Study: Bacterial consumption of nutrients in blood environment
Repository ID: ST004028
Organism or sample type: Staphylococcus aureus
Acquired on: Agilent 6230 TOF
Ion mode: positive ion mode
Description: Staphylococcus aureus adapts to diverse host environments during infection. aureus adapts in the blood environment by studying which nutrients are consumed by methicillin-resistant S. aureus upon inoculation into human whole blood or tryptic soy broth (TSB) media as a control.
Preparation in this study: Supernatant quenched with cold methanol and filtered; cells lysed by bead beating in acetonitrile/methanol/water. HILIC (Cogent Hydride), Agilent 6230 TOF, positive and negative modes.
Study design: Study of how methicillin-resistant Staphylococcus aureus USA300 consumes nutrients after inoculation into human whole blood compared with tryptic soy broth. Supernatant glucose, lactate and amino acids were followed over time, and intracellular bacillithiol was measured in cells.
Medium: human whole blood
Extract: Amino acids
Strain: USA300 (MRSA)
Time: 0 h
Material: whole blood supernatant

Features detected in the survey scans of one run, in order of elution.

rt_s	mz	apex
118	965.472	8.8e3
118	756.396	8.7e3
118	599.274	8.2e3
118	719.319	8.2e3
118	536.271	7.9e3
119	972.464	3.0e4
119	717.305	2.4e4
119	903.408	1.7e4
119	795.416	1.4e4
119	720.293	1.3e4
119	554.404	1.1e4
119	260.149	1.0e4
119	459.217	9.7e3
120	384.339	3.5e4
120	228.125	2.2e4
120	198.088	2.2e4
120	417.034	2.0e4
120	516.238	1.9e4
120	744.342	1.7e4
120	428.215	1.6e4
120	502.236	1.6e4
120	399.236	1.5e4
120	440.223	1.4e4
120	950.481	1.2e4
120	490.218	1.1e4
120	623.305	1.0e4
120	57.060	9.7e3
120	450.260	9.0e3
120	554.273	8.6e3
120	700.482	8.3e3
120	655.328	8.1e3
121	277.128	4.6e4
121	133.088	4.3e4
121	394.347	3.5e4
121	873.396	3.0e4
121	329.135	3.0e4
121	289.092	2.9e4
121	292.122	2.7e4
121	489.207	2.6e4
121	438.372	2.5e4
121	466.108	2.4e4
121	357.167	2.3e4
121	851.411	1.8e4
121	328.275	1.7e4
121	494.247	1.6e4
121	462.205	1.5e4
121	245.177	1.3e4
121	407.223	1.2e4
121	131.072	1.2e4
121	385.169	1.2e4
121	531.392	1.2e4
121	422.219	1.1e4
121	296.130	1.0e4
121	566.566	1.0e4
121	468.382	9.8e3
121	298.123	9.8e3
121	87.047	9.3e3
121	412.182	8.9e3
121	601.286	8.6e3
121	750.302	8.5e3
122	410.043	1.7e4
122	914.457	1.6e4
122	355.119	1.5e4
122	349.140	1.4e4
122	644.554	1.3e4
122	412.039	8.8e3
123	591.251	2.5e4
123	845.425	1.8e4
123	815.387	1.2e4
123	429.312	1.1e4
123	563.260	1.1e4
124	132.132	2.8e4
124	538.341	2.4e4
124	399.298	1.9e4
124	526.423	1.8e4
124	507.227	1.4e4
124	506.470	9.4e3
124	528.402	9.2e3
124	512.410	8.2e3
125	520.388	4.0e4
125	468.115	1.5e4
125	483.273	1.1e4
125	524.382	9.8e3
126	372.252	1.3e4
126	578.385	8.4e3
127	523.205	1.2e4
127	239.150	1.0e4
128	200.057	4.6e4
128	492.189	3.8e4
128	311.044	1.9e4
128	211.136	1.6e4
128	237.116	1.4e4
128	247.108	1.2e4
128	268.211	1.1e4
128	201.159	9.1e3
129	123.090	3.5e4
129	405.130	3.4e4
129	274.275	2.7e4
129	354.148	2.3e4
129	218.113	1.5e4
130	236.118	4.3e4
130	139.077	4.2e4
130	186.223	3.9e4
130	507.234	1.7e4
131	821.440	4.6e4
131	271.099	2.1e4
131	595.345	2.0e4
131	416.134	1.8e4
131	799.491	1.6e4
131	218.154	1.3e4
131	506.479	9.4e3
131	174.139	7.9e3
132	474.382	4.8e4
132	387.163	1.6e4
132	575.282	1.4e4
132	420.179	1.4e4
132	407.237	1.1e4
132	434.317	8.0e3
133	651.452	4.7e4
133	283.108	3.7e4
133	515.215	2.1e4
133	204.091	1.9e4
133	355.127	1.6e4
133	244.096	1.6e4
133	399.248	1.5e4
133	422.227	1.2e4
133	296.135	1.1e4
133	537.207	1.1e4
133	589.324	9.6e3
133	241.111	9.0e3
133	542.246	8.9e3
133	653.341	8.2e3
133	486.257	8.1e3
133	260.167	7.9e3
134	235.025	4.5e4
134	198.055	4.4e4
134	222.101	4.2e4
134	490.289	2.6e4
134	600.414	2.6e4
134	140.012	2.3e4
134	538.541	2.2e4
134	310.120	2.0e4
134	565.571	2.0e4
134	469.207	1.9e4
134	537.395	1.9e4
134	335.151	1.5e4
134	145.024	1.5e4
134	365.170	1.5e4
134	173.060	1.4e4
134	458.377	1.4e4
134	462.214	1.4e4
134	203.069	1.4e4
134	177.144	1.4e4
134	385.162	1.3e4
134	246.153	1.2e4
134	644.559	1.2e4
134	396.167	1.1e4
134	531.400	1.0e4
134	494.262	1.0e4
134	471.216	1.0e4
134	316.157	9.6e3
134	567.308	9.1e3
134	187.074	8.7e3
134	412.189	8.5e3
134	512.263	8.4e3
134	321.147	8.2e3
134	775.360	8.2e3
134	823.440	7.8e3
135	597.293	4.3e4
135	427.220	3.4e4
135	379.199	3.1e4
135	155.083	1.9e4
135	221.097	1.7e4
135	381.207	1.7e4
135	475.381	1.7e4
135	145.098	1.6e4
135	344.140	1.3e4
135	391.281	1.1e4
135	228.137	1.1e4
135	206.135	8.9e3
135	235.143	8.1e3
136	419.194	3.1e4
136	522.369	2.9e4
136	185.094	2.8e4
136	153.102	1.7e4
136	322.189	1.4e4
136	619.275	1.3e4
136	596.348	1.2e4
136	483.279	1.2e4
136	111.066	8.7e3
136	434.313	8.2e3
137	217.085	2.6e4
137	236.121	2.1e4
137	466.322	1.6e4
137	563.266	1.3e4
138	621.387	1.4e4
138	423.215	8.5e3
138	539.345	8.3e3
138	90.089	8.0e3
139	200.060	4.7e4
